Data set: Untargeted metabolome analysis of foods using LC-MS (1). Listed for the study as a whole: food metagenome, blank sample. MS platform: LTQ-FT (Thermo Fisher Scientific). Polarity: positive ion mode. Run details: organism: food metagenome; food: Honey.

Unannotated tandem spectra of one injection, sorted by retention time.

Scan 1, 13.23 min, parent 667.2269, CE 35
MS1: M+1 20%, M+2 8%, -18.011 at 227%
[271.094, 7], [295.232, 7], [325.022, 20], [325.920, 3], [433.255, 12], [445.128, 5], [466.340, 5], [469.371, 21]
[487.564, 14], [504.651, 9], [505.405, 9], [519.534, 5], [541.080, 4], [603.376, 7], [607.232, 13], [613.639, 9]
[621.945, 11], [631.352, 5], [648.133, 33], [649.298, 100]

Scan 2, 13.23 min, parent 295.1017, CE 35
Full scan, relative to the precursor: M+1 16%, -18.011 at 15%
[96.895, 3], [145.063, 9], [153.126, 5], [168.927, 5], [170.984, 11], [174.858, 13], [179.106, 5], [197.186, 8]
[198.886, 14], [207.244, 17], [220.925, 6], [228.888, 4], [232.126, 9], [249.292, 6], [258.988, 16], [263.183, 12]
[265.100, 17], [267.127, 34], [276.235, 19], [277.193, 100]

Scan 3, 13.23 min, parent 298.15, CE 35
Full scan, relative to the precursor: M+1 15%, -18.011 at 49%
[136.037, 38], [178.128, 6], [262.210, 5], [270.314, 3], [271.221, 3], [280.172, 100]

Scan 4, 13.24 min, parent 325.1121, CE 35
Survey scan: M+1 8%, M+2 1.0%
[126.916, 5], [144.935, 10], [162.916, 15], [216.913, 4], [241.087, 3], [247.071, 4], [252.878, 8], [258.092, 4]
[258.945, 15], [270.997, 25], [288.216, 15], [289.027, 100], [307.043, 17]

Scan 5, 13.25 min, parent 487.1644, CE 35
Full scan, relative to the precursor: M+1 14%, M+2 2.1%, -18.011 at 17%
[162.945, 4], [270.981, 8], [288.867, 26], [306.379, 7], [307.019, 6], [324.252, 8], [325.045, 100], [396.318, 4]
[426.341, 5], [433.028, 6], [450.825, 11], [451.441, 9], [468.967, 5]

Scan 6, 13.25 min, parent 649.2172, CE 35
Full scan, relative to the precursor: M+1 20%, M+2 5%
[271.165, 19], [289.202, 7], [324.959, 100], [342.271, 5], [467.944, 7], [468.880, 10], [486.741, 24], [518.875, 4]
[528.004, 5], [559.617, 4], [588.267, 7], [613.271, 4], [624.680, 3], [630.327, 3], [631.121, 18]

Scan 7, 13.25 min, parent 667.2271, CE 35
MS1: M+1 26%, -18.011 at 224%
[288.057, 18], [307.098, 6], [324.883, 54], [328.032, 18], [342.975, 6], [385.666, 12], [451.280, 9], [486.371, 33]
[487.078, 27], [504.252, 25], [505.515, 6], [613.055, 17], [630.283, 19], [648.374, 81], [649.267, 100]

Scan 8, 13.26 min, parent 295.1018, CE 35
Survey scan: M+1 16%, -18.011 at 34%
[104.886, 5], [128.933, 3], [139.038, 8], [157.964, 4], [159.159, 8], [173.215, 3], [185.918, 12], [188.886, 4]
[191.162, 16], [192.981, 6], [202.170, 9], [203.072, 12], [211.000, 5], [217.160, 13], [219.176, 5], [221.196, 5]
[225.155, 10], [230.976, 26], [235.186, 19], [241.223, 22], [250.036, 11], [252.902, 10], [259.048, 73], [276.255, 38]
[277.069, 100], [280.305, 5]

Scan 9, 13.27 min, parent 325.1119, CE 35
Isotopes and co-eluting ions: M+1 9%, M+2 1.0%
[126.963, 6], [134.974, 4], [144.868, 7], [162.890, 14], [216.919, 4], [229.040, 3], [247.109, 3], [252.976, 7]
[258.147, 4], [258.860, 13], [271.028, 23], [288.867, 100], [306.990, 17]

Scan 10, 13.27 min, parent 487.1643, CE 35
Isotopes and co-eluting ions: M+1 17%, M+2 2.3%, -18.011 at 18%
[162.980, 4], [258.875, 6], [270.897, 4], [288.233, 5], [288.954, 24], [307.135, 5], [325.021, 100], [396.279, 4]
[433.235, 3], [450.490, 4], [451.174, 11]

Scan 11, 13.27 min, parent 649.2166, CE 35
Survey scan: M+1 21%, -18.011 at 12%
[229.008, 6], [258.157, 4], [261.123, 6], [288.183, 4], [306.297, 18], [307.183, 3], [324.335, 14], [325.119, 100]
[337.154, 6], [396.198, 6], [397.180, 8], [420.507, 8], [438.278, 8], [468.151, 11], [480.818, 5], [486.415, 43]
[487.029, 11], [522.805, 5], [528.441, 11], [530.845, 7], [558.629, 9], [568.634, 6], [588.447, 5], [589.604, 17]
[590.394, 15], [594.523, 3], [613.315, 10], [630.401, 24], [631.326, 38], [632.343, 14]

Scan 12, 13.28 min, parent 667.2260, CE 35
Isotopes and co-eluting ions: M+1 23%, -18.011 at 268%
[357.397, 3], [372.351, 6], [415.329, 19], [433.154, 4], [453.455, 22], [464.232, 12], [486.509, 15], [503.517, 14]
[504.231, 25], [505.489, 9], [506.365, 9], [529.568, 12], [547.451, 14], [631.629, 9], [648.189, 72], [649.177, 100]
[650.396, 20]

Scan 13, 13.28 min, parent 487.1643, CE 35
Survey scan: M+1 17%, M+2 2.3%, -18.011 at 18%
[142.159, 6], [145.094, 5], [179.953, 12], [182.969, 6], [222.847, 6], [239.272, 9], [258.827, 9], [272.217, 7]
[272.889, 15], [289.850, 7], [291.009, 37], [299.066, 9], [306.991, 19], [308.162, 30], [309.207, 14], [325.058, 39]
[326.004, 60], [327.104, 100], [328.672, 9], [374.392, 4], [375.018, 5], [389.385, 12], [397.986, 5], [399.404, 5]
[411.260, 11], [428.298, 6], [429.308, 16], [435.237, 5], [443.689, 12], [451.165, 6], [453.135, 61], [461.271, 6]
[470.300, 54], [471.270, 53], [472.247, 10], [479.795, 25]

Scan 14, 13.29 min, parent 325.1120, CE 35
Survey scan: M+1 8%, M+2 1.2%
[126.892, 6], [144.938, 8], [162.849, 14], [216.869, 4], [229.063, 4], [240.930, 5], [246.980, 3], [253.087, 7]
[258.905, 17], [271.053, 23], [288.838, 100], [306.995, 19]

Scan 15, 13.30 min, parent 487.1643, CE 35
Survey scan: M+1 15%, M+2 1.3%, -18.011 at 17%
[162.984, 3], [183.060, 8], [219.030, 3], [225.178, 5], [248.192, 3], [253.184, 4], [258.018, 3], [260.179, 3]
[271.106, 5], [273.000, 13], [288.999, 21], [291.198, 6], [307.281, 11], [309.232, 10], [318.236, 12], [324.953, 25]
[325.996, 19], [326.955, 100], [345.373, 3], [362.340, 9], [363.327, 8], [369.122, 8], [374.371, 5], [395.481, 3]
[398.420, 20], [399.357, 8], [427.459, 10], [428.430, 4], [435.117, 8], [442.841, 7], [448.031, 5], [453.171, 28]
[459.246, 8], [470.440, 61], [471.306, 89], [480.067, 4]

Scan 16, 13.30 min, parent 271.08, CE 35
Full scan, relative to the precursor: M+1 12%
[96.922, 6], [98.880, 10], [108.956, 13], [110.967, 5], [122.895, 5], [126.925, 39], [134.920, 5], [136.969, 5]
[144.973, 8], [147.068, 7], [150.938, 3], [152.979, 5], [161.048, 9], [162.895, 5], [164.959, 13], [168.982, 4]
[172.961, 12], [175.087, 5], [177.051, 4], [181.080, 20], [183.137, 5], [189.073, 10], [193.101, 14], [195.077, 7]
[197.021, 6], [204.937, 11], [207.146, 15], [211.052, 12], [215.065, 4], [217.126, 6], [223.069, 17], [225.074, 22]
[235.029, 27], [241.019, 16], [243.124, 12], [253.048, 100]

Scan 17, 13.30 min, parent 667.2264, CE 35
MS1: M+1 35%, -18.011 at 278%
[277.969, 3], [470.288, 4], [488.398, 7], [506.248, 14], [559.488, 3], [566.247, 7], [632.388, 32], [650.324, 100]

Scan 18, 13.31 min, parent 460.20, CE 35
[197.110, 4], [262.134, 6], [280.259, 6], [298.179, 100], [309.896, 4], [340.138, 6], [342.170, 10], [442.134, 54]

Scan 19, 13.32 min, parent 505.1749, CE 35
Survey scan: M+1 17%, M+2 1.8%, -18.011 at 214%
[244.902, 3], [268.335, 4], [272.318, 3], [288.934, 3], [289.782, 3], [323.962, 9], [325.109, 23], [326.103, 14]
[340.276, 5], [342.038, 12], [343.112, 16], [360.364, 7], [378.213, 4], [389.354, 3], [399.471, 4], [415.146, 6]
[424.786, 5], [431.317, 5], [434.156, 4], [439.361, 8], [443.208, 7], [446.138, 9], [461.519, 3], [468.071, 7]
[469.387, 6], [470.169, 3], [476.206, 3], [486.322, 100], [487.319, 89], [488.199, 6]

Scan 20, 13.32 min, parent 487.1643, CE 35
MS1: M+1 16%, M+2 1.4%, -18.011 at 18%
[176.079, 4], [220.972, 5], [231.010, 8], [238.169, 6], [253.062, 6], [259.755, 5], [265.148, 3], [271.079, 6]
[272.126, 5], [273.104, 4], [283.342, 5], [288.819, 21], [291.017, 14], [307.073, 5], [309.206, 15], [325.118, 30]
[326.225, 100], [327.161, 72], [328.101, 14], [345.255, 9], [357.392, 5], [368.085, 13], [370.413, 18], [371.862, 3]
[409.359, 7], [425.267, 6], [444.304, 7], [452.209, 18], [453.119, 36], [470.861, 64], [471.541, 26], [472.153, 4]

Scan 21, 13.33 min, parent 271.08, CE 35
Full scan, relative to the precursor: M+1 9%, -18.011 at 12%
[96.918, 8], [98.970, 9], [108.965, 14], [123.023, 5], [126.954, 32], [133.024, 3], [135.079, 9], [137.044, 5]
[144.997, 8], [151.015, 5], [160.970, 3], [163.014, 7], [165.139, 5], [168.921, 4], [173.020, 11], [175.116, 4]
[178.952, 7], [181.057, 22], [189.049, 10], [191.061, 3], [193.075, 29], [195.036, 6], [199.041, 4], [205.031, 9]
[207.023, 20], [211.001, 23], [213.072, 5], [216.987, 4], [222.992, 16], [225.042, 17], [226.957, 3], [228.874, 7]
[235.117, 46], [241.107, 24], [243.132, 18], [253.124, 100]

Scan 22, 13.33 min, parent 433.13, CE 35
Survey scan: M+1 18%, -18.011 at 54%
[129.060, 6], [184.104, 11], [187.069, 17], [188.887, 6], [192.785, 17], [217.095, 8], [241.213, 7], [252.066, 13]
[253.101, 19], [271.116, 53], [287.016, 10], [289.097, 24], [292.351, 6], [303.295, 9], [311.340, 9], [313.325, 6]
[316.902, 8], [321.375, 6], [330.706, 12], [331.322, 8], [344.047, 6], [348.928, 6], [354.331, 6], [355.206, 6]
[361.332, 15], [367.212, 17], [369.344, 14], [373.240, 28], [378.334, 12], [385.106, 13], [386.443, 8], [397.300, 30]
[403.300, 19], [414.278, 77], [415.286, 100], [421.044, 5]

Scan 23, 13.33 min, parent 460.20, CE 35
[152.155, 4], [262.134, 5], [280.168, 13], [298.158, 100], [324.958, 5], [328.345, 8], [340.315, 6], [352.198, 6]
[364.121, 5], [399.290, 5], [424.296, 6], [441.354, 11], [442.287, 68], [443.235, 4]

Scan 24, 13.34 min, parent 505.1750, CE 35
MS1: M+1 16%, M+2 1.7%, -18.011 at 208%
[162.002, 4], [163.047, 5], [198.040, 4], [234.941, 4], [243.113, 4], [255.966, 4], [264.035, 5], [271.068, 4]
[276.332, 4], [289.106, 5], [306.298, 3], [324.297, 17], [325.083, 39], [326.198, 4], [333.756, 4], [335.404, 4]
[342.257, 10], [343.204, 17], [349.209, 7], [376.372, 5], [379.386, 4], [381.279, 5], [426.492, 6], [433.445, 3]
[441.369, 3], [447.230, 3], [450.422, 3], [463.227, 5], [468.454, 9], [469.305, 18], [484.495, 3], [486.458, 61]
[487.325, 100], [488.287, 6], [496.898, 4]

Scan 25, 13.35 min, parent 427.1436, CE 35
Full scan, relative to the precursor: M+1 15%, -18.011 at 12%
[145.068, 4], [187.084, 6], [196.843, 3], [198.816, 12], [218.122, 7], [228.906, 10], [253.268, 10], [264.934, 80]
[288.945, 5], [293.985, 4], [319.112, 7], [325.137, 49], [336.181, 10], [338.271, 7], [341.399, 4], [343.282, 8]
[354.650, 3], [361.327, 12], [367.191, 5], [372.900, 24], [391.384, 10], [408.098, 52], [409.182, 100]

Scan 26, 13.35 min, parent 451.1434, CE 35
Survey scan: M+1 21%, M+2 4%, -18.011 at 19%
[134.977, 4], [144.912, 21], [162.890, 33], [184.955, 3], [207.098, 4], [213.006, 32], [220.861, 5], [224.948, 7]
[235.120, 4], [240.986, 49], [245.122, 4], [253.156, 15], [270.974, 65], [288.940, 100], [306.940, 10], [324.893, 3]
[343.081, 6], [349.070, 5], [360.016, 4], [361.081, 3], [373.064, 5], [377.094, 3], [391.196, 9], [397.068, 4]
[403.176, 6], [415.206, 15], [432.336, 12], [433.159, 43]

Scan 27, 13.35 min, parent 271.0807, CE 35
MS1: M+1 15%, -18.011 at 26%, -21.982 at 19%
[80.985, 4], [94.949, 7], [96.859, 7], [98.921, 9], [108.964, 11], [111.038, 4], [124.998, 7], [126.965, 28]
[142.930, 5], [144.859, 13], [151.107, 5], [153.017, 6], [161.051, 4], [162.838, 9], [165.051, 4], [169.112, 6]
[171.006, 5], [172.978, 10], [174.961, 4], [178.944, 5], [181.044, 19], [189.166, 4], [192.994, 27], [195.001, 8]
[199.007, 5], [205.010, 14], [207.137, 15], [211.088, 18], [217.041, 5], [223.011, 11], [225.052, 16], [227.158, 7]
[235.160, 31], [241.122, 21], [243.101, 7], [253.092, 100]

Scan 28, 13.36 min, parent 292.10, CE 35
[129.973, 100], [171.992, 44], [196.074, 6], [226.055, 13], [238.082, 30], [256.029, 37], [274.075, 51]

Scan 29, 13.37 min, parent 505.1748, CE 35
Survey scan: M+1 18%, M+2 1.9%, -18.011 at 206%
[288.863, 6], [294.197, 4], [324.232, 7], [325.066, 41], [325.997, 5], [342.168, 4], [343.166, 12], [360.372, 10]
[361.340, 3], [378.311, 4], [414.411, 4], [468.421, 7], [469.283, 3], [486.271, 100], [487.148, 65], [488.210, 4]

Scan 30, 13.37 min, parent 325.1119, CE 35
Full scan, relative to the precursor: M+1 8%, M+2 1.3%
[163.965, 13], [218.080, 4], [241.956, 4], [248.078, 4], [254.184, 7], [259.837, 14], [268.043, 6], [269.131, 7]
[272.122, 22], [280.255, 15], [289.327, 7], [290.003, 100], [308.202, 30]

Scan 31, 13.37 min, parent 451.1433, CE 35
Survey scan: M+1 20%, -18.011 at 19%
[144.894, 20], [163.045, 48], [184.987, 12], [193.159, 3], [195.127, 7], [207.254, 7], [213.030, 55], [220.962, 5]
[225.042, 14], [229.066, 10], [235.114, 4], [241.011, 85], [242.974, 8], [253.072, 35], [258.973, 10], [271.117, 65]
[289.108, 100], [307.039, 9], [325.147, 8], [331.303, 6], [333.208, 4], [351.393, 3], [355.297, 9], [360.179, 4]
[361.301, 6], [367.025, 4], [373.320, 8], [377.009, 6], [385.132, 6], [391.205, 10], [396.364, 3], [397.111, 4]
[415.072, 41], [417.340, 5], [432.927, 67]

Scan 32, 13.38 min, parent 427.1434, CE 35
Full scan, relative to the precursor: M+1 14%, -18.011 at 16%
[198.057, 5], [198.761, 16], [211.049, 5], [228.954, 22], [247.061, 20], [264.804, 100], [271.172, 3], [288.925, 22]
[307.121, 6], [325.005, 54], [337.157, 4], [352.811, 3], [360.870, 5], [373.224, 5], [390.829, 19], [408.326, 12]
[409.134, 21]

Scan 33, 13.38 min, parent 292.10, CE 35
[129.934, 100], [172.020, 30], [196.136, 6], [226.027, 7], [238.106, 20], [256.091, 29], [274.067, 36]

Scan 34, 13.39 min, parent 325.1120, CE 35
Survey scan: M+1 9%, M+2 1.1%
[145.027, 4], [145.940, 5], [162.951, 11], [163.902, 6], [217.957, 3], [253.987, 7], [259.240, 4], [260.060, 9]
[272.065, 22], [289.880, 100], [308.089, 20]

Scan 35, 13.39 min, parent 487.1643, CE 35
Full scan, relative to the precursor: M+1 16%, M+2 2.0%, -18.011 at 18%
[163.062, 5], [223.133, 3], [228.810, 6], [241.000, 10], [261.136, 4], [271.112, 5], [272.201, 5], [277.180, 12]
[279.207, 6], [288.997, 16], [290.102, 8], [306.282, 18], [307.313, 28], [308.240, 11], [324.911, 63], [325.929, 100]
[362.236, 17], [367.156, 5], [374.062, 4], [397.321, 10], [398.115, 4], [398.777, 6], [408.118, 4], [416.206, 4]
[419.144, 3], [426.142, 5], [427.338, 17], [428.411, 4], [434.359, 5], [439.189, 5], [440.236, 5], [451.035, 8]
[452.113, 32], [469.245, 17], [470.251, 81], [471.348, 7]

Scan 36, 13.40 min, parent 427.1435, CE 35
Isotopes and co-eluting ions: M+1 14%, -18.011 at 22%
[134.897, 8], [175.137, 5], [187.186, 10], [198.929, 24], [210.926, 8], [213.215, 4], [217.027, 12], [228.001, 8]
[229.038, 20], [246.807, 47], [258.747, 7], [264.045, 17], [265.000, 100], [274.069, 4], [283.261, 7], [288.926, 13]
[291.342, 3], [293.880, 5], [295.286, 8], [301.173, 13], [307.379, 8], [325.033, 45], [331.274, 3], [349.079, 3]
[353.224, 8], [360.867, 16], [373.025, 8], [379.328, 12], [391.213, 24], [394.480, 3], [397.024, 3], [408.300, 28]
[409.355, 55]

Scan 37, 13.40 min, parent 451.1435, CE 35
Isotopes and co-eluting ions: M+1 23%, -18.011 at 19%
[144.906, 13], [162.939, 26], [166.968, 8], [172.993, 5], [176.833, 3], [203.138, 5], [213.101, 33], [214.920, 4]
[223.092, 6], [225.130, 16], [228.914, 5], [230.780, 4], [241.115, 89], [253.080, 31], [258.103, 3], [259.109, 4]
[270.972, 100], [289.140, 75], [307.000, 8], [317.104, 5], [354.840, 9], [373.076, 4], [376.655, 7], [390.902, 11]
[397.167, 14], [409.394, 3], [414.999, 21], [432.388, 32], [433.229, 50]

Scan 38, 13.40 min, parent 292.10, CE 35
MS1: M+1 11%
[129.896, 100], [172.057, 38], [196.112, 5], [226.052, 9], [238.139, 22], [256.059, 26], [274.161, 49]

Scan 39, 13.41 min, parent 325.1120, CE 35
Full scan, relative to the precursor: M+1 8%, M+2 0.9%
[126.919, 3], [144.988, 5], [162.860, 7], [163.835, 6], [217.890, 5], [223.990, 3], [230.108, 3], [254.078, 8]
[259.833, 15], [269.195, 4], [272.049, 22], [288.761, 6], [289.925, 100], [308.075, 19]

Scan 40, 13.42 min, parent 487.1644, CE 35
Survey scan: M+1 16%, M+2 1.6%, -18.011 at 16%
[146.099, 6], [156.948, 4], [162.928, 4], [206.228, 5], [207.141, 4], [260.291, 6], [272.074, 9], [277.188, 6]
[279.145, 4], [288.814, 15], [290.029, 17], [306.149, 7], [307.169, 30], [308.272, 13], [316.747, 5], [324.960, 85]
[325.906, 80], [338.848, 4], [342.030, 5], [362.156, 11], [366.029, 4], [378.438, 4], [396.446, 4], [397.274, 27]
[398.036, 9], [428.398, 6], [434.318, 4], [441.170, 3], [452.221, 20], [469.357, 17], [470.388, 100], [471.234, 4]
